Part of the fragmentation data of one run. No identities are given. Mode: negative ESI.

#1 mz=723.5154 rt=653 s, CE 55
Mz 113.0202; i 7 / Mz 121.9980; i 5 / Mz 140.0091; i 11 / Mz 141.1284; i 5 / Mz 168.0398; i 100 / Mz 179.0215; i 3 / Mz 196.0333; i 18 / Mz 240.2355; i 4 / Mz 256.2331; i 4 / Mz 260.2412; i 4 / Mz 279.2279; i 54 / Mz 280.2317; i 11 / Mz 281.2392; i 8 / Mz 283.2549; i 4 / Mz 303.2248; i 14 / Mz 304.2321; i 12 / Mz 420.2769; i 4 / Mz 673.5182; i 4

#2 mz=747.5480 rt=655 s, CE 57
Mz 115.0734; i 2 / Mz 122.9822; i 7 / Mz 134.9825; i 1 / Mz 140.0023; i 2 / Mz 168.0396; i 100 / Mz 169.0404; i 5 / Mz 170.0436; i 2 / Mz 179.0361; i 1 / Mz 196.0312; i 2 / Mz 227.1970; i 2 / Mz 239.2365; i 2 / Mz 245.9764; i 1 / Mz 259.2408; i 4 / Mz 303.2239; i 3 / Mz 304.2313; i 2 / Mz 311.1754; i 1 / Mz 488.9705; i 1 / Mz 687.5443; i 2

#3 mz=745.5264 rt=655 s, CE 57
Mz 140.0084; i 2 / Mz 168.0399; i 100 / Mz 169.0429; i 2 / Mz 303.2263; i 1 / Mz 661.5098; i 1 / Mz 688.5392; i 1

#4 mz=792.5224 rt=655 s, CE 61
Mz 152.9933; i 1 / Mz 168.0391; i 10 / Mz 169.0424; i 1 / Mz 224.0662; i 3 / Mz 253.2156; i 3 / Mz 255.1776; i 1 / Mz 255.2290; i 41 / Mz 256.2321; i 4 / Mz 279.2295; i 100 / Mz 280.2324; i 19 / Mz 281.2182; i 2 / Mz 281.2444; i 6 / Mz 282.2441; i 1

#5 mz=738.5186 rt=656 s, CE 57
Mz 121.9991; i 4 / Mz 140.0087; i 5 / Mz 152.9896; i 3 / Mz 168.0397; i 100 / Mz 169.0422; i 11 / Mz 196.0351; i 3 / Mz 205.1968; i 2 / Mz 255.2276; i 15 / Mz 256.2312; i 4 / Mz 279.2285; i 22 / Mz 280.2333; i 4 / Mz 281.2424; i 12 / Mz 283.2587; i 2 / Mz 303.2292; i 8 / Mz 304.2367; i 2 / Mz 305.2423; i 5 / Mz 687.5331; i 2 / Mz 688.5425; i 4

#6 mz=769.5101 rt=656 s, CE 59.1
Mz 101.0186; i 13 / Mz 115.0731; i 15 / Mz 140.0089; i 12 / Mz 168.0401; i 100 / Mz 169.0421; i 9 / Mz 254.2152; i 16 / Mz 255.1809; i 11 / Mz 263.2310; i 14 / Mz 265.2513; i 12 / Mz 279.2258; i 37 / Mz 283.2530; i 13 / Mz 285.2187; i 9 / Mz 290.9982; i 9 / Mz 351.9844; i 12 / Mz 447.2943; i 13 / Mz 462.2857; i 14 / Mz 571.9886; i 9 / Mz 685.5087; i 13

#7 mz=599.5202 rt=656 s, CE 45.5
Mz 130.0810; i 72 / Mz 154.9868; i 59 / Mz 156.9989; i 98 / Mz 183.1224; i 100 / Mz 228.9653; i 74 / Mz 249.1829; i 77 / Mz 295.2910; i 55 / Mz 327.2303; i 74 / Mz 374.9752; i 83 / Mz 396.9314; i 80 / Mz 453.9662; i 60 / Mz 457.9983; i 77 / Mz 461.3280; i 65 / Mz 501.4832; i 58 / Mz 502.8864; i 60 / Mz 545.4885; i 73 / Mz 546.4643; i 55 / Mz 561.4467; i 75

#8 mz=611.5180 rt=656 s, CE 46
Mz 165.1116; i 10 / Mz 189.0740; i 12 / Mz 255.2169; i 11 / Mz 261.0171; i 10 / Mz 277.2169; i 9 / Mz 282.2752; i 12 / Mz 300.9628; i 9 / Mz 352.1383; i 11 / Mz 391.0154; i 13 / Mz 404.9712; i 8 / Mz 427.3162; i 8 / Mz 519.4002; i 9 / Mz 519.4708; i 100 / Mz 520.4761; i 54 / Mz 521.4763; i 19 / Mz 537.4810; i 74 / Mz 538.4853; i 31 / Mz 539.4827; i 12

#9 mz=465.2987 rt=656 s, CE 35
Mz 129.0108; i 4 / Mz 153.0767; i 2 / Mz 154.9868; i 4 / Mz 195.9486; i 3 / Mz 241.2129; i 7 / Mz 279.2280; i 4 / Mz 280.9785; i 3 / Mz 296.9806; i 3 / Mz 322.9533; i 4 / Mz 324.9921; i 3 / Mz 334.9884; i 4 / Mz 365.2088; i 3 / Mz 397.9231; i 4 / Mz 402.9621; i 3 / Mz 424.9788; i 3 / Mz 428.9863; i 2 / Mz 448.9602; i 2 / Mz 465.2991; i 100

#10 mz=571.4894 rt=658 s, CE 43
Mz 130.9913; i 24 / Mz 167.1068; i 34 / Mz 168.8375; i 33 / Mz 260.9891; i 28 / Mz 276.9809; i 23 / Mz 279.2281; i 23 / Mz 280.2540; i 26 / Mz 283.2339; i 35 / Mz 295.2249; i 100 / Mz 359.2964; i 27 / Mz 359.9845; i 34 / Mz 417.3256; i 25 / Mz 422.3324; i 43 / Mz 434.9578; i 30 / Mz 519.4572; i 27 / Mz 520.4633; i 50 / Mz 556.4398; i 26 / Mz 557.4476; i 31

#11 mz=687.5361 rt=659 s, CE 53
Mz 140.0089; i 2 / Mz 162.8269; i 2 / Mz 168.0099; i 6 / Mz 168.0397; i 100 / Mz 169.0415; i 7 / Mz 170.0438; i 2 / Mz 171.1012; i 1 / Mz 227.1961; i 2 / Mz 253.2131; i 3 / Mz 255.2197; i 5 / Mz 264.9869; i 1 / Mz 281.2404; i 1 / Mz 299.2552; i 3 / Mz 313.9952; i 1 / Mz 330.9516; i 2 / Mz 362.9850; i 3 / Mz 424.9633; i 2 / Mz 687.5287; i 2

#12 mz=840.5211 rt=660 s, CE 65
Mz 147.1133; i 5 / Mz 152.9920; i 8 / Mz 168.0392; i 62 / Mz 224.0649; i 28 / Mz 249.1821; i 5 / Mz 255.2286; i 100 / Mz 256.2284; i 22 / Mz 259.2405; i 6 / Mz 279.1818; i 6 / Mz 279.2279; i 77 / Mz 280.2312; i 17 / Mz 281.2437; i 21 / Mz 283.2401; i 10 / Mz 284.2375; i 6 / Mz 303.2292; i 36 / Mz 305.2465; i 9 / Mz 327.2244; i 7 / Mz 729.1372; i 6

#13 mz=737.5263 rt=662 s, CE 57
Mz 140.0091; i 1 / Mz 152.9921; i 5 / Mz 168.0396; i 100 / Mz 169.0428; i 7 / Mz 227.1976; i 2 / Mz 229.9809; i 1 / Mz 255.2293; i 9 / Mz 279.2289; i 16 / Mz 281.2451; i 4 / Mz 303.2276; i 4 / Mz 305.2455; i 2 / Mz 687.5345; i 1 / Mz 688.5449; i 2

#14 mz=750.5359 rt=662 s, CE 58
Mz 121.9945; i 27 / Mz 140.0064; i 49 / Mz 152.9913; i 24 / Mz 163.0702; i 15 / Mz 168.0402; i 64 / Mz 196.0334; i 64 / Mz 227.1994; i 22 / Mz 239.2353; i 14 / Mz 240.2377; i 17 / Mz 267.2671; i 77 / Mz 281.2414; i 15 / Mz 303.2289; i 100 / Mz 304.2318; i 43 / Mz 305.2433; i 28 / Mz 331.2616; i 32 / Mz 332.2636; i 14 / Mz 341.2669; i 16 / Mz 464.3119; i 19

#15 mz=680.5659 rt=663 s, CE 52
Mz 125.0860; i 51 / Mz 168.0393; i 65 / Mz 198.0157; i 89 / Mz 199.1646; i 43 / Mz 226.9984; i 49 / Mz 247.9948; i 44 / Mz 255.9823; i 64 / Mz 270.9758; i 41 / Mz 298.2240; i 46 / Mz 342.9736; i 47 / Mz 374.9820; i 46 / Mz 378.3707; i 46 / Mz 388.9735; i 100 / Mz 410.3134; i 62 / Mz 433.0366; i 54 / Mz 434.0277; i 40 / Mz 455.9738; i 41 / Mz 596.4790; i 47

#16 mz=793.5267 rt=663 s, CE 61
Mz 140.0087; i 2 / Mz 152.9902; i 2 / Mz 168.0389; i 13 / Mz 169.0339; i 1 / Mz 224.0643; i 5 / Mz 255.2280; i 47 / Mz 256.2307; i 17 / Mz 257.2346; i 2 / Mz 267.2004; i 1 / Mz 279.2280; i 100 / Mz 280.2307; i 36 / Mz 281.2425; i 26 / Mz 282.2466; i 6 / Mz 283.2567; i 3 / Mz 287.0060; i 1 / Mz 305.2426; i 1 / Mz 321.0663; i 1 / Mz 331.2607; i 1

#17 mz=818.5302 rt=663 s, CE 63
Mz 101.0188; i 10 / Mz 113.0204; i 6 / Mz 152.9914; i 6 / Mz 168.0392; i 22 / Mz 224.0654; i 11 / Mz 255.2285; i 61 / Mz 256.2311; i 20 / Mz 259.2372; i 7 / Mz 279.2276; i 100 / Mz 280.2016; i 5 / Mz 280.2310; i 17 / Mz 281.2433; i 22 / Mz 282.2491; i 9 / Mz 283.2462; i 6 / Mz 303.2273; i 23 / Mz 304.2328; i 7 / Mz 305.2428; i 27 / Mz 306.2465; i 13

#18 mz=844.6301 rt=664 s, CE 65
Mz 161.0399; i 23 / Mz 168.0382; i 100 / Mz 180.0777; i 22 / Mz 222.9953; i 21 / Mz 253.2376; i 22 / Mz 255.2289; i 79 / Mz 256.2337; i 36 / Mz 269.2479; i 22 / Mz 279.2284; i 69 / Mz 280.2298; i 21 / Mz 281.2441; i 87 / Mz 282.2213; i 33 / Mz 283.2589; i 99 / Mz 303.2249; i 33 / Mz 305.2442; i 83 / Mz 351.9760; i 22 / Mz 386.9818; i 30 / Mz 390.3688; i 39

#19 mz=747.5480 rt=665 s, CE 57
Mz 115.0725; i 2 / Mz 122.9805; i 2 / Mz 140.0083; i 6 / Mz 168.0396; i 100 / Mz 169.0428; i 8 / Mz 170.0401; i 2 / Mz 179.0288; i 2 / Mz 196.0314; i 4 / Mz 205.1922; i 2 / Mz 255.2272; i 2 / Mz 259.2401; i 4 / Mz 267.2635; i 3 / Mz 303.2296; i 10 / Mz 306.2085; i 2 / Mz 329.2380; i 2 / Mz 331.2596; i 8 / Mz 442.9909; i 1 / Mz 687.5317; i 5

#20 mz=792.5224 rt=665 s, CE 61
Mz 152.9889; i 1 / Mz 168.0393; i 7 / Mz 224.0670; i 3 / Mz 253.2116; i 2 / Mz 255.1898; i 2 / Mz 255.2282; i 49 / Mz 256.1951; i 1 / Mz 256.2318; i 5 / Mz 279.2284; i 100 / Mz 280.2325; i 21 / Mz 281.2420; i 11 / Mz 282.2437; i 1 / Mz 283.2339; i 1 / Mz 283.2598; i 4 / Mz 284.2605; i 1 / Mz 303.2299; i 1 / Mz 329.2428; i 1

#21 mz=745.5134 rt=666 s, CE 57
Mz 115.0736; i 2 / Mz 140.0073; i 2 / Mz 152.9894; i 1 / Mz 168.0399; i 100 / Mz 169.0439; i 2 / Mz 196.0316; i 2 / Mz 255.2271; i 2 / Mz 259.2371; i 1 / Mz 279.2271; i 2 / Mz 281.2451; i 3 / Mz 282.2432; i 2 / Mz 303.2256; i 2 / Mz 687.5334; i 3 / Mz 688.5311; i 3

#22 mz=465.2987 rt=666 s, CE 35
Mz 175.0292; i 2 / Mz 197.9913; i 3 / Mz 205.1449; i 3 / Mz 220.9804; i 3 / Mz 232.9828; i 2 / Mz 256.9845; i 3 / Mz 267.0966; i 3 / Mz 276.9871; i 2 / Mz 318.9773; i 3 / Mz 331.2127; i 2 / Mz 337.1654; i 4 / Mz 358.9873; i 2 / Mz 376.9781; i 2 / Mz 379.2148; i 2 / Mz 421.3900; i 2 / Mz 426.9701; i 3 / Mz 449.3069; i 2 / Mz 465.2973; i 100

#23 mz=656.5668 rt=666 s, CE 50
Mz 140.0089; i 34 / Mz 161.0015; i 100 / Mz 222.9917; i 37 / Mz 282.2748; i 39 / Mz 290.9809; i 60 / Mz 307.9744; i 57 / Mz 308.9621; i 62 / Mz 314.9877; i 44 / Mz 317.9688; i 37 / Mz 337.9813; i 69 / Mz 344.9822; i 39 / Mz 358.9687; i 35 / Mz 376.9736; i 43 / Mz 380.9911; i 67 / Mz 433.1429; i 38 / Mz 498.9716; i 47 / Mz 514.9992; i 33 / Mz 527.0262; i 52

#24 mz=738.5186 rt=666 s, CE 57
Mz 140.0087; i 7 / Mz 152.9927; i 22 / Mz 168.0396; i 100 / Mz 169.0432; i 13 / Mz 170.0401; i 3 / Mz 171.0041; i 2 / Mz 227.1949; i 2 / Mz 253.2082; i 3 / Mz 255.2290; i 17 / Mz 279.2283; i 84 / Mz 280.2328; i 5 / Mz 281.2425; i 12 / Mz 283.2601; i 7 / Mz 303.2284; i 7 / Mz 304.2297; i 3 / Mz 305.2411; i 2 / Mz 687.5325; i 3 / Mz 688.5361; i 2

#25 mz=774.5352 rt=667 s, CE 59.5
Mz 121.0990; i 9 / Mz 140.0083; i 33 / Mz 163.0127; i 9 / Mz 168.0401; i 100 / Mz 169.0441; i 16 / Mz 180.0396; i 12 / Mz 196.0339; i 54 / Mz 224.0622; i 8 / Mz 253.2122; i 51 / Mz 255.2298; i 42 / Mz 267.2689; i 18 / Mz 279.2282; i 48 / Mz 280.2314; i 14 / Mz 281.2443; i 17 / Mz 327.2236; i 10 / Mz 329.2418; i 19 / Mz 331.2613; i 17 / Mz 464.3104; i 11

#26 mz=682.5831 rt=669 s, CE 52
Mz 108.9881; i 73 / Mz 112.9827; i 75 / Mz 152.9863; i 100 / Mz 168.0390; i 93 / Mz 184.9504; i 41 / Mz 279.2223; i 39 / Mz 282.9530; i 57 / Mz 340.9774; i 75 / Mz 365.3419; i 67 / Mz 393.9153; i 34 / Mz 404.2209; i 29 / Mz 436.2785; i 59 / Mz 461.9679; i 46 / Mz 512.9690; i 41 / Mz 544.9633; i 85 / Mz 604.6056; i 35 / Mz 616.5872; i 45 / Mz 622.4079; i 42

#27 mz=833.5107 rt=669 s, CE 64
Mz 134.9823; i 5 / Mz 139.0712; i 2 / Mz 152.9922; i 34 / Mz 222.9963; i 12 / Mz 239.2359; i 2 / Mz 241.0071; i 66 / Mz 242.0105; i 5 / Mz 253.2122; i 3 / Mz 255.2278; i 97 / Mz 256.2316; i 20 / Mz 259.0173; i 6 / Mz 279.2284; i 100 / Mz 280.2302; i 24 / Mz 281.2424; i 25 / Mz 282.2471; i 7 / Mz 283.2580; i 5 / Mz 297.0310; i 5 / Mz 391.2234; i 5

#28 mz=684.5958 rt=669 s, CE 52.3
Mz 125.0007; i 5 / Mz 153.0260; i 4 / Mz 164.0707; i 7 / Mz 168.0401; i 100 / Mz 211.2034; i 3 / Mz 237.2142; i 3 / Mz 255.2254; i 4 / Mz 355.9732; i 4 / Mz 374.9715; i 3 / Mz 388.9696; i 6 / Mz 389.3375; i 5 / Mz 390.3678; i 6 / Mz 400.9651; i 4 / Mz 408.3759; i 3 / Mz 414.9673; i 4 / Mz 478.9727; i 5 / Mz 504.9339; i 3 / Mz 517.9741; i 4

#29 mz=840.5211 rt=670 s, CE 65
Mz 112.9831; i 6 / Mz 146.9834; i 6 / Mz 152.9904; i 6 / Mz 168.0398; i 50 / Mz 224.0241; i 5 / Mz 224.0655; i 20 / Mz 255.2290; i 100 / Mz 256.2301; i 19 / Mz 257.2260; i 8 / Mz 279.2271; i 37 / Mz 280.2271; i 7 / Mz 281.2437; i 52 / Mz 283.2311; i 8 / Mz 283.2591; i 8 / Mz 303.2263; i 32 / Mz 304.2314; i 5 / Mz 305.2433; i 17 / Mz 327.2289; i 8

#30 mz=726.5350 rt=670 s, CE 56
Mz 136.9971; i 4 / Mz 140.0088; i 13 / Mz 152.9915; i 8 / Mz 166.0197; i 3 / Mz 196.0343; i 8 / Mz 255.2285; i 3 / Mz 267.2346; i 2 / Mz 267.2653; i 5 / Mz 279.2280; i 100 / Mz 280.2305; i 17 / Mz 281.2436; i 38 / Mz 282.2448; i 11 / Mz 293.2451; i 2 / Mz 294.9735; i 2 / Mz 376.9696; i 2 / Mz 424.3549; i 2 / Mz 464.3030; i 4 / Mz 580.5400; i 2

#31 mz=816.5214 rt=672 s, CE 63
Mz 152.9913; i 9 / Mz 168.0383; i 18 / Mz 205.1942; i 5 / Mz 224.0628; i 8 / Mz 225.0668; i 3 / Mz 231.2047; i 4 / Mz 255.2281; i 100 / Mz 256.2306; i 10 / Mz 259.2411; i 4 / Mz 279.2288; i 65 / Mz 280.2325; i 10 / Mz 281.2426; i 15 / Mz 283.2616; i 5 / Mz 303.1880; i 4 / Mz 303.2276; i 45 / Mz 304.2331; i 8 / Mz 305.2435; i 26 / Mz 306.2452; i 6

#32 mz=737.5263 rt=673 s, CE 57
Mz 127.0325; i 1 / Mz 152.9921; i 22 / Mz 168.0397; i 100 / Mz 169.0422; i 5 / Mz 255.2294; i 2 / Mz 256.2325; i 2 / Mz 277.2084; i 2 / Mz 279.1808; i 2 / Mz 279.2286; i 22 / Mz 280.2319; i 2 / Mz 281.2424; i 4 / Mz 283.2112; i 1 / Mz 303.2289; i 12 / Mz 305.2450; i 4 / Mz 364.3651; i 2 / Mz 384.9866; i 2 / Mz 687.5329; i 4 / Mz 688.5416; i 2

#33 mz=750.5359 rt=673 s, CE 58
Mz 110.9968; i 14 / Mz 135.9844; i 9 / Mz 140.0091; i 58 / Mz 163.0127; i 9 / Mz 168.0397; i 41 / Mz 171.0061; i 13 / Mz 196.0323; i 32 / Mz 259.2350; i 14 / Mz 267.2607; i 35 / Mz 279.2290; i 14 / Mz 303.2270; i 100 / Mz 304.2308; i 26 / Mz 305.2419; i 43 / Mz 331.2594; i 13 / Mz 389.9838; i 9 / Mz 420.9822; i 9 / Mz 436.3020; i 10 / Mz 446.2930; i 10

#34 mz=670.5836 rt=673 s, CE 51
Mz 125.0081; i 41 / Mz 152.9930; i 79 / Mz 221.0003; i 32 / Mz 227.1969; i 55 / Mz 242.9933; i 61 / Mz 258.9556; i 49 / Mz 310.2854; i 36 / Mz 315.0039; i 37 / Mz 330.9929; i 36 / Mz 364.3510; i 100 / Mz 375.2112; i 32 / Mz 378.9041; i 44 / Mz 434.9915; i 32 / Mz 470.9375; i 30 / Mz 474.9941; i 40 / Mz 482.9736; i 31 / Mz 561.4887; i 47 / Mz 563.5012; i 31

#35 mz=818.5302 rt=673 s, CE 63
Mz 140.0048; i 4 / Mz 152.9945; i 7 / Mz 168.0385; i 23 / Mz 224.0645; i 24 / Mz 255.2277; i 84 / Mz 256.2302; i 21 / Mz 259.2325; i 5 / Mz 261.2524; i 4 / Mz 279.1858; i 4 / Mz 279.2277; i 100 / Mz 280.2329; i 16 / Mz 281.2437; i 39 / Mz 283.2579; i 22 / Mz 303.2266; i 22 / Mz 304.2321; i 7 / Mz 305.2428; i 47 / Mz 306.2429; i 10 / Mz 331.2235; i 4

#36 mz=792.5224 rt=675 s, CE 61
Mz 152.9931; i 3 / Mz 168.0412; i 4 / Mz 169.0435; i 1 / Mz 224.0624; i 4 / Mz 253.2111; i 1 / Mz 255.2292; i 45 / Mz 256.2314; i 10 / Mz 259.2414; i 1 / Mz 279.1785; i 2 / Mz 279.2291; i 100 / Mz 280.2317; i 15 / Mz 281.2441; i 16 / Mz 282.2489; i 1 / Mz 283.2593; i 4 / Mz 284.2545; i 1 / Mz 307.2509; i 1 / Mz 328.2329; i 1

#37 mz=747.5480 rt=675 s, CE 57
Mz 140.0088; i 4 / Mz 152.9924; i 4 / Mz 168.0400; i 100 / Mz 169.0438; i 7 / Mz 219.1713; i 2 / Mz 239.2298; i 2 / Mz 255.2005; i 4 / Mz 255.2274; i 13 / Mz 256.2363; i 3 / Mz 267.2622; i 2 / Mz 279.2265; i 2 / Mz 281.1927; i 3 / Mz 281.2425; i 20 / Mz 282.2445; i 5 / Mz 303.2275; i 7 / Mz 403.2600; i 2 / Mz 687.5275; i 3 / Mz 688.5397; i 3

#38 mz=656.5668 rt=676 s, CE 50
Mz 168.0346; i 100 / Mz 178.9854; i 45 / Mz 205.1552; i 52 / Mz 219.1709; i 56 / Mz 282.9420; i 62 / Mz 297.0164; i 35 / Mz 306.9777; i 49 / Mz 319.9584; i 65 / Mz 372.9686; i 41 / Mz 404.9869; i 48 / Mz 406.9864; i 71 / Mz 419.0427; i 53 / Mz 426.9621; i 56 / Mz 463.0139; i 79 / Mz 465.9162; i 38 / Mz 494.9550; i 61 / Mz 498.9657; i 36 / Mz 557.5178; i 40

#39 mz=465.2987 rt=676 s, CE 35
Mz 156.0809; i 8 / Mz 243.0028; i 10 / Mz 270.9801; i 8 / Mz 275.0099; i 5 / Mz 278.9748; i 11 / Mz 279.9890; i 9 / Mz 301.0208; i 6 / Mz 305.0092; i 6 / Mz 306.9765; i 5 / Mz 332.2314; i 6 / Mz 337.9749; i 5 / Mz 362.9901; i 13 / Mz 377.2426; i 6 / Mz 399.9682; i 5 / Mz 421.3988; i 6 / Mz 447.0066; i 5 / Mz 449.3569; i 7 / Mz 465.2982; i 100

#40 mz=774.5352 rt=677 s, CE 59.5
Mz 135.1128; i 5 / Mz 140.0086; i 11 / Mz 152.9915; i 14 / Mz 168.0395; i 100 / Mz 169.0430; i 5 / Mz 171.0039; i 6 / Mz 196.0328; i 7 / Mz 229.1900; i 5 / Mz 253.2137; i 26 / Mz 255.2280; i 39 / Mz 267.2664; i 8 / Mz 279.2291; i 49 / Mz 280.2303; i 10 / Mz 281.2444; i 40 / Mz 282.2455; i 24 / Mz 283.2602; i 7 / Mz 303.2270; i 11 / Mz 331.2613; i 5

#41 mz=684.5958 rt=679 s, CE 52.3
Mz 139.1096; i 10 / Mz 168.0031; i 16 / Mz 168.0401; i 100 / Mz 283.2368; i 3 / Mz 283.9739; i 5 / Mz 305.0026; i 4 / Mz 332.9921; i 4 / Mz 354.9874; i 12 / Mz 397.0071; i 9 / Mz 397.9657; i 9 / Mz 412.3310; i 3 / Mz 419.9331; i 11 / Mz 437.9182; i 7 / Mz 439.9870; i 5 / Mz 458.3039; i 4 / Mz 460.5204; i 6 / Mz 583.8749; i 2 / Mz 682.5923; i 4

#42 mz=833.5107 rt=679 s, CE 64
Mz 152.9929; i 33 / Mz 168.0388; i 3 / Mz 222.9966; i 9 / Mz 241.0079; i 37 / Mz 253.2109; i 10 / Mz 255.1783; i 3 / Mz 255.2294; i 100 / Mz 256.2309; i 20 / Mz 259.0192; i 4 / Mz 279.1956; i 4 / Mz 279.2278; i 62 / Mz 280.2325; i 14 / Mz 281.2031; i 2 / Mz 281.2439; i 34 / Mz 282.2500; i 3 / Mz 283.2597; i 6 / Mz 297.0323; i 3 / Mz 315.0490; i 3

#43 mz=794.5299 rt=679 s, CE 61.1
Mz 124.1234; i 4 / Mz 168.0394; i 25 / Mz 169.0440; i 2 / Mz 224.0625; i 6 / Mz 255.1902; i 2 / Mz 255.2291; i 90 / Mz 256.2313; i 22 / Mz 257.2267; i 4 / Mz 271.2908; i 3 / Mz 279.2287; i 100 / Mz 280.2330; i 31 / Mz 281.2437; i 89 / Mz 282.2280; i 4 / Mz 282.2485; i 15 / Mz 283.2564; i 7 / Mz 303.2301; i 4 / Mz 304.2366; i 3 / Mz 307.2576; i 2

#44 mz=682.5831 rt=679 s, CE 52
Mz 147.0006; i 30 / Mz 185.1532; i 31 / Mz 218.9720; i 29 / Mz 226.9872; i 44 / Mz 227.1971; i 54 / Mz 231.0022; i 40 / Mz 244.0415; i 57 / Mz 255.2251; i 66 / Mz 295.0141; i 44 / Mz 318.2543; i 29 / Mz 340.9966; i 31 / Mz 348.9974; i 100 / Mz 405.0167; i 42 / Mz 490.9646; i 66 / Mz 555.0690; i 50 / Mz 645.3523; i 52 / Mz 647.6010; i 30 / Mz 649.6402; i 37

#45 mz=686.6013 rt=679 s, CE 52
Mz 108.9881; i 8 / Mz 142.9928; i 6 / Mz 167.9984; i 8 / Mz 168.0396; i 100 / Mz 169.0472; i 29 / Mz 211.0816; i 11 / Mz 212.1351; i 7 / Mz 230.9811; i 12 / Mz 241.2078; i 6 / Mz 255.2251; i 11 / Mz 332.9699; i 13 / Mz 333.0066; i 8 / Mz 340.0393; i 7 / Mz 350.9737; i 14 / Mz 381.0069; i 7 / Mz 388.9868; i 6 / Mz 389.2409; i 8 / Mz 412.9471; i 7

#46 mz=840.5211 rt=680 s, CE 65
Mz 121.0988; i 6 / Mz 152.9932; i 8 / Mz 168.0398; i 52 / Mz 224.0635; i 14 / Mz 241.0065; i 6 / Mz 253.2147; i 6 / Mz 255.2290; i 100 / Mz 256.2311; i 34 / Mz 269.2455; i 13 / Mz 279.2292; i 20 / Mz 281.2434; i 35 / Mz 282.2428; i 9 / Mz 283.2547; i 19 / Mz 284.2626; i 6 / Mz 303.2266; i 36 / Mz 305.2440; i 16 / Mz 329.2425; i 21 / Mz 331.2591; i 7

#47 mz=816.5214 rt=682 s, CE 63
Mz 130.9853; i 3 / Mz 152.9918; i 5 / Mz 168.0402; i 23 / Mz 191.0910; i 3 / Mz 205.1909; i 3 / Mz 224.0658; i 16 / Mz 255.2287; i 100 / Mz 256.2323; i 14 / Mz 259.2416; i 5 / Mz 269.2418; i 4 / Mz 279.2281; i 77 / Mz 280.2312; i 12 / Mz 281.2444; i 22 / Mz 283.2625; i 5 / Mz 303.2273; i 33 / Mz 304.2310; i 19 / Mz 305.2448; i 48 / Mz 306.2485; i 14

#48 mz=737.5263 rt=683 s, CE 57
Mz 130.9837; i 1 / Mz 140.0069; i 2 / Mz 152.9904; i 7 / Mz 167.1055; i 2 / Mz 168.0396; i 100 / Mz 169.0436; i 3 / Mz 240.2267; i 2 / Mz 255.2294; i 3 / Mz 279.2288; i 19 / Mz 280.2300; i 2 / Mz 281.2440; i 2 / Mz 303.2234; i 2 / Mz 305.2357; i 2 / Mz 358.9851; i 2 / Mz 366.3585; i 1 / Mz 486.9601; i 1 / Mz 687.4866; i 1 / Mz 687.5363; i 5

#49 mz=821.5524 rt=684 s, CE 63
Mz 152.9927; i 4 / Mz 168.0395; i 25 / Mz 169.0423; i 3 / Mz 224.0642; i 6 / Mz 255.2291; i 13 / Mz 256.2323; i 7 / Mz 279.2278; i 100 / Mz 280.2297; i 32 / Mz 281.2440; i 37 / Mz 282.2444; i 7 / Mz 283.2582; i 31 / Mz 284.2651; i 11 / Mz 285.2660; i 3 / Mz 303.2246; i 3 / Mz 305.2423; i 9 / Mz 306.2461; i 5 / Mz 307.2571; i 7 / Mz 308.2599; i 3

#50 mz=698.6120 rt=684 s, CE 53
Mz 130.9836; i 7 / Mz 152.9920; i 100 / Mz 153.9871; i 7 / Mz 216.9860; i 14 / Mz 226.9823; i 8 / Mz 253.2155; i 10 / Mz 255.2307; i 10 / Mz 267.2632; i 11 / Mz 279.2264; i 20 / Mz 280.2301; i 9 / Mz 281.2433; i 16 / Mz 307.9633; i 8 / Mz 336.9968; i 9 / Mz 352.9762; i 8 / Mz 418.9845; i 10 / Mz 430.9727; i 12 / Mz 431.9560; i 10 / Mz 542.9626; i 8

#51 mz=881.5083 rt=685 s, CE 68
Mz 134.9822; i 1 / Mz 152.9924; i 31 / Mz 171.0040; i 1 / Mz 205.1908; i 1 / Mz 222.9974; i 10 / Mz 231.2090; i 1 / Mz 241.0076; i 57 / Mz 255.2279; i 6 / Mz 259.0179; i 6 / Mz 259.2382; i 5 / Mz 281.2446; i 13 / Mz 282.2487; i 2 / Mz 283.2597; i 100 / Mz 297.0323; i 2 / Mz 303.2281; i 43 / Mz 315.0419; i 3

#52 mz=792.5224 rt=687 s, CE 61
Mz 168.0392; i 8 / Mz 206.0549; i 1 / Mz 224.0651; i 5 / Mz 253.2146; i 1 / Mz 255.2289; i 49 / Mz 256.2309; i 7 / Mz 257.2312; i 1 / Mz 260.2446; i 1 / Mz 279.2287; i 100 / Mz 280.2303; i 16 / Mz 281.2433; i 32 / Mz 282.2477; i 5 / Mz 303.2254; i 1 / Mz 304.2314; i 1 / Mz 404.2492; i 1

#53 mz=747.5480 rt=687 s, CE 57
Mz 140.0081; i 9 / Mz 152.9923; i 6 / Mz 153.9958; i 3 / Mz 168.0062; i 3 / Mz 168.0390; i 100 / Mz 178.0234; i 3 / Mz 255.2273; i 29 / Mz 256.2292; i 9 / Mz 257.2364; i 3 / Mz 281.2440; i 43 / Mz 282.2474; i 11 / Mz 283.2559; i 6 / Mz 284.2635; i 4 / Mz 303.2265; i 4 / Mz 307.2612; i 3 / Mz 449.3132; i 3 / Mz 596.8364; i 3 / Mz 687.5401; i 3

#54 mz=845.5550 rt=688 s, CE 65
Mz 152.9924; i 11 / Mz 168.0394; i 100 / Mz 224.0656; i 15 / Mz 241.0047; i 14 / Mz 255.2257; i 13 / Mz 259.2351; i 9 / Mz 260.2414; i 8 / Mz 269.2427; i 28 / Mz 279.2279; i 30 / Mz 280.2304; i 8 / Mz 281.2451; i 20 / Mz 283.2599; i 93 / Mz 284.2627; i 37 / Mz 303.2278; i 51 / Mz 304.2291; i 21 / Mz 305.2433; i 51 / Mz 306.2467; i 14 / Mz 331.2578; i 8

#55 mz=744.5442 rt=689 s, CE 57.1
Mz 108.9701; i 2 / Mz 133.0991; i 2 / Mz 140.0082; i 6 / Mz 152.9917; i 17 / Mz 168.0396; i 100 / Mz 169.0424; i 3 / Mz 170.9955; i 3 / Mz 253.2102; i 3 / Mz 255.2274; i 49 / Mz 256.2320; i 10 / Mz 279.2276; i 11 / Mz 280.2314; i 12 / Mz 281.2426; i 91 / Mz 282.2454; i 10 / Mz 283.2571; i 10 / Mz 402.9827; i 2 / Mz 417.9971; i 2 / Mz 687.5344; i 3

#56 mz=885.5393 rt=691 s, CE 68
Mz 152.9607; i 3 / Mz 152.9928; i 26 / Mz 162.8000; i 2 / Mz 182.1246; i 2 / Mz 222.9971; i 13 / Mz 231.2076; i 3 / Mz 241.0078; i 58 / Mz 242.0124; i 3 / Mz 259.0175; i 3 / Mz 259.2369; i 4 / Mz 283.2598; i 100 / Mz 284.2631; i 17 / Mz 285.2666; i 3 / Mz 297.0353; i 2 / Mz 303.2274; i 28 / Mz 304.2315; i 7 / Mz 305.2423; i 13 / Mz 307.2566; i 3

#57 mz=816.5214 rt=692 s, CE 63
Mz 168.0398; i 43 / Mz 169.0419; i 3 / Mz 224.0652; i 12 / Mz 237.2142; i 2 / Mz 255.2284; i 76 / Mz 256.2313; i 9 / Mz 269.2441; i 5 / Mz 279.2281; i 100 / Mz 280.2305; i 9 / Mz 281.2430; i 25 / Mz 283.2337; i 4 / Mz 283.2592; i 28 / Mz 303.2283; i 27 / Mz 304.2264; i 3 / Mz 305.2433; i 62 / Mz 306.2473; i 13 / Mz 307.2556; i 3 / Mz 576.9817; i 2

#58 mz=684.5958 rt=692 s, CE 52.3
Mz 112.9812; i 20 / Mz 135.0437; i 32 / Mz 140.0089; i 18 / Mz 140.9921; i 24 / Mz 141.0863; i 28 / Mz 168.0391; i 100 / Mz 188.9927; i 23 / Mz 192.9866; i 27 / Mz 228.9862; i 19 / Mz 245.1578; i 20 / Mz 256.9694; i 18 / Mz 365.9681; i 16 / Mz 368.0020; i 19 / Mz 379.0114; i 28 / Mz 406.0010; i 18 / Mz 426.9755; i 17 / Mz 502.9564; i 18 / Mz 528.0785; i 22

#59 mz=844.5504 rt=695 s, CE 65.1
Mz 152.9933; i 3 / Mz 168.0395; i 53 / Mz 205.1894; i 4 / Mz 224.0652; i 11 / Mz 240.9988; i 3 / Mz 255.2279; i 6 / Mz 259.2360; i 8 / Mz 260.2398; i 3 / Mz 279.2291; i 7 / Mz 281.2422; i 5 / Mz 283.2589; i 100 / Mz 284.2631; i 16 / Mz 303.2263; i 38 / Mz 304.2281; i 9 / Mz 305.2422; i 32 / Mz 306.2457; i 5 / Mz 307.2465; i 4 / Mz 331.2516; i 5

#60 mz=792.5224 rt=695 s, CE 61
Mz 134.9787; i 1 / Mz 168.0402; i 28 / Mz 169.0418; i 2 / Mz 224.0652; i 6 / Mz 255.2285; i 68 / Mz 256.2310; i 10 / Mz 279.1854; i 4 / Mz 279.2287; i 68 / Mz 280.2321; i 16 / Mz 281.2441; i 100 / Mz 282.1982; i 1 / Mz 282.2470; i 15 / Mz 283.2296; i 1 / Mz 283.2598; i 4 / Mz 303.2243; i 3 / Mz 331.2620; i 1

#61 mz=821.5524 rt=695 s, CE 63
Mz 152.9921; i 2 / Mz 168.0392; i 23 / Mz 206.0489; i 3 / Mz 224.0647; i 13 / Mz 255.2273; i 10 / Mz 256.2343; i 5 / Mz 279.2282; i 100 / Mz 280.2314; i 44 / Mz 281.2422; i 29 / Mz 282.2450; i 11 / Mz 283.2592; i 69 / Mz 284.2614; i 20 / Mz 285.2665; i 3 / Mz 305.2416; i 3 / Mz 306.2463; i 5 / Mz 307.2559; i 7 / Mz 309.2687; i 3 / Mz 380.9398; i 2

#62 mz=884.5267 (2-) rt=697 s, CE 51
Mz 152.9925; i 26 / Mz 222.9971; i 14 / Mz 241.0077; i 70 / Mz 242.0101; i 4 / Mz 259.0175; i 7 / Mz 259.2379; i 6 / Mz 283.2597; i 100 / Mz 284.2629; i 15 / Mz 297.0334; i 7 / Mz 303.2285; i 78 / Mz 304.2314; i 15 / Mz 305.2424; i 9 / Mz 315.0440; i 4 / Mz 419.2503; i 12 / Mz 581.3019; i 9 / Mz 599.3123; i 3 / Mz 886.5422; i 7 / Mz 887.5496; i 4

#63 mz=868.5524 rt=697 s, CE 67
Mz 163.0730; i 6 / Mz 168.0387; i 34 / Mz 222.9909; i 6 / Mz 224.0655; i 16 / Mz 241.0068; i 7 / Mz 255.2254; i 6 / Mz 269.2421; i 8 / Mz 279.2260; i 14 / Mz 280.2314; i 6 / Mz 281.2441; i 37 / Mz 282.2467; i 8 / Mz 283.2603; i 100 / Mz 284.2627; i 12 / Mz 303.2290; i 12 / Mz 309.2727; i 6 / Mz 327.2290; i 11 / Mz 329.2451; i 10 / Mz 331.2588; i 5

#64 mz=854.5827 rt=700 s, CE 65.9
Mz 152.9907; i 6 / Mz 168.0074; i 4 / Mz 168.0399; i 88 / Mz 222.9978; i 4 / Mz 224.0649; i 13 / Mz 241.0102; i 4 / Mz 255.1594; i 4 / Mz 255.2274; i 16 / Mz 259.2346; i 6 / Mz 281.2416; i 8 / Mz 283.2593; i 100 / Mz 284.2650; i 17 / Mz 303.2263; i 32 / Mz 304.2313; i 11 / Mz 305.2424; i 58 / Mz 306.2452; i 10 / Mz 307.2601; i 8 / Mz 331.2511; i 6

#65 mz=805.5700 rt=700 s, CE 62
Mz 152.9902; i 7 / Mz 168.0399; i 48 / Mz 224.0645; i 5 / Mz 255.2282; i 76 / Mz 256.2014; i 9 / Mz 256.2306; i 26 / Mz 257.2303; i 9 / Mz 258.2382; i 7 / Mz 269.2444; i 5 / Mz 279.2282; i 36 / Mz 280.2155; i 10 / Mz 281.1953; i 8 / Mz 281.2425; i 99 / Mz 282.2459; i 100 / Mz 283.2564; i 32 / Mz 303.2238; i 6 / Mz 304.2311; i 6 / Mz 319.9464; i 6

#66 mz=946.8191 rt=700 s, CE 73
Mz 105.0083; i 48 / Mz 160.8408; i 56 / Mz 177.1593; i 55 / Mz 180.0493; i 53 / Mz 183.0235; i 54 / Mz 192.9849; i 94 / Mz 227.0292; i 67 / Mz 279.2293; i 100 / Mz 286.9881; i 48 / Mz 324.0842; i 45 / Mz 377.0413; i 46 / Mz 402.9829; i 88 / Mz 437.9756; i 49 / Mz 451.9822; i 75 / Mz 464.9775; i 61 / Mz 538.9625; i 66 / Mz 553.9702; i 45 / Mz 555.9969; i 86

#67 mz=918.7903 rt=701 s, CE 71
Mz 102.9527; i 85 / Mz 116.9843; i 73 / Mz 216.9855; i 61 / Mz 233.9703; i 53 / Mz 246.9867; i 83 / Mz 256.9655; i 83 / Mz 270.9754; i 67 / Mz 278.9908; i 75 / Mz 281.2394; i 94 / Mz 283.2574; i 56 / Mz 285.2475; i 59 / Mz 303.2275; i 100 / Mz 326.9787; i 64 / Mz 388.9801; i 78 / Mz 473.9854; i 59 / Mz 543.0187; i 60 / Mz 584.9860; i 51 / Mz 664.9084; i 56

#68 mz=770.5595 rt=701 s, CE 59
Mz 152.9912; i 8 / Mz 168.0388; i 41 / Mz 224.0655; i 13 / Mz 255.2273; i 39 / Mz 256.2309; i 14 / Mz 279.2278; i 100 / Mz 280.2311; i 25 / Mz 281.2433; i 27 / Mz 282.2452; i 12 / Mz 283.2174; i 7 / Mz 283.2588; i 64 / Mz 284.2611; i 26 / Mz 307.2292; i 4 / Mz 307.2557; i 8 / Mz 308.2283; i 3 / Mz 428.9717; i 3 / Mz 429.9751; i 4 / Mz 477.0099; i 4

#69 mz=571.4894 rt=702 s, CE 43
Mz 129.0158; i 76 / Mz 205.1933; i 59 / Mz 206.9986; i 59 / Mz 244.9887; i 62 / Mz 264.9583; i 82 / Mz 266.9983; i 56 / Mz 272.9926; i 100 / Mz 289.2130; i 54 / Mz 290.9630; i 79 / Mz 296.9937; i 56 / Mz 320.9940; i 75 / Mz 340.9774; i 53 / Mz 359.9842; i 53 / Mz 386.9635; i 61 / Mz 392.0477; i 55 / Mz 397.9532; i 71 / Mz 402.9757; i 98 / Mz 501.9339; i 57

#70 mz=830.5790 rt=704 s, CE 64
Mz 152.9915; i 2 / Mz 168.0392; i 30 / Mz 169.0433; i 3 / Mz 224.0634; i 3 / Mz 241.0004; i 3 / Mz 255.2276; i 7 / Mz 279.2289; i 100 / Mz 280.2310; i 17 / Mz 281.2422; i 24 / Mz 282.2447; i 2 / Mz 283.2598; i 49 / Mz 284.2624; i 14 / Mz 285.2660; i 5 / Mz 305.2370; i 3 / Mz 307.2568; i 2 / Mz 308.2645; i 2 / Mz 309.2742; i 2 / Mz 331.2534; i 2

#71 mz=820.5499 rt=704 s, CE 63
Mz 122.9803; i 1 / Mz 152.9907; i 1 / Mz 168.0391; i 23 / Mz 224.0666; i 3 / Mz 225.0682; i 1 / Mz 242.0653; i 1 / Mz 255.2306; i 1 / Mz 256.2308; i 2 / Mz 279.2281; i 100 / Mz 280.2321; i 19 / Mz 281.2426; i 26 / Mz 282.2480; i 5 / Mz 283.2594; i 37 / Mz 284.2624; i 9 / Mz 305.2421; i 1 / Mz 306.2484; i 2 / Mz 307.2558; i 2 / Mz 463.9815; i 1

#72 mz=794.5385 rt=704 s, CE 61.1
Mz 152.9915; i 3 / Mz 168.0401; i 39 / Mz 169.0460; i 2 / Mz 170.0413; i 3 / Mz 224.0640; i 5 / Mz 255.2287; i 51 / Mz 255.2990; i 2 / Mz 256.2282; i 11 / Mz 279.2271; i 12 / Mz 280.2322; i 5 / Mz 281.2432; i 100 / Mz 282.1888; i 2 / Mz 282.2454; i 14 / Mz 283.2576; i 11 / Mz 303.2281; i 2 / Mz 305.2436; i 5 / Mz 332.2701; i 2 / Mz 379.9815; i 2

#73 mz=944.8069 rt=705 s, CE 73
Mz 148.9805; i 43 / Mz 163.0318; i 40 / Mz 190.9892; i 53 / Mz 242.9791; i 59 / Mz 253.2155; i 55 / Mz 255.2206; i 41 / Mz 305.2461; i 100 / Mz 388.9753; i 43 / Mz 450.9908; i 43 / Mz 458.9467; i 38 / Mz 475.9730; i 42 / Mz 478.9643; i 51 / Mz 483.9911; i 40 / Mz 488.9835; i 45 / Mz 542.0040; i 76 / Mz 550.9366; i 42 / Mz 576.9636; i 74 / Mz 662.9697; i 61

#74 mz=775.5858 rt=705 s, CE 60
Mz 168.0398; i 100 / Mz 169.0413; i 5 / Mz 195.1533; i 3 / Mz 224.0618; i 5 / Mz 248.9848; i 3 / Mz 255.1955; i 5 / Mz 255.2280; i 55 / Mz 256.2282; i 3 / Mz 279.2281; i 22 / Mz 280.2255; i 4 / Mz 281.2437; i 18 / Mz 282.2218; i 3 / Mz 282.2427; i 4 / Mz 283.2596; i 5 / Mz 303.2281; i 3 / Mz 344.9822; i 3 / Mz 407.9793; i 3 / Mz 715.5681; i 4

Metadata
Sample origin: Homo sapiens
Instrument: Agilent 6550 QTOF
Preparation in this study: Chloroform-methanol (2:1) extraction split into aqueous and organic fractions, reconstituted in methanol-water with reserpine internal standard; HILIC and RPLC on Agilent 6550 Q-TOF, positive and negative ionization.
Method: RPLC negative mode
Material: follicular fluid
Clinical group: unexplained infertility
This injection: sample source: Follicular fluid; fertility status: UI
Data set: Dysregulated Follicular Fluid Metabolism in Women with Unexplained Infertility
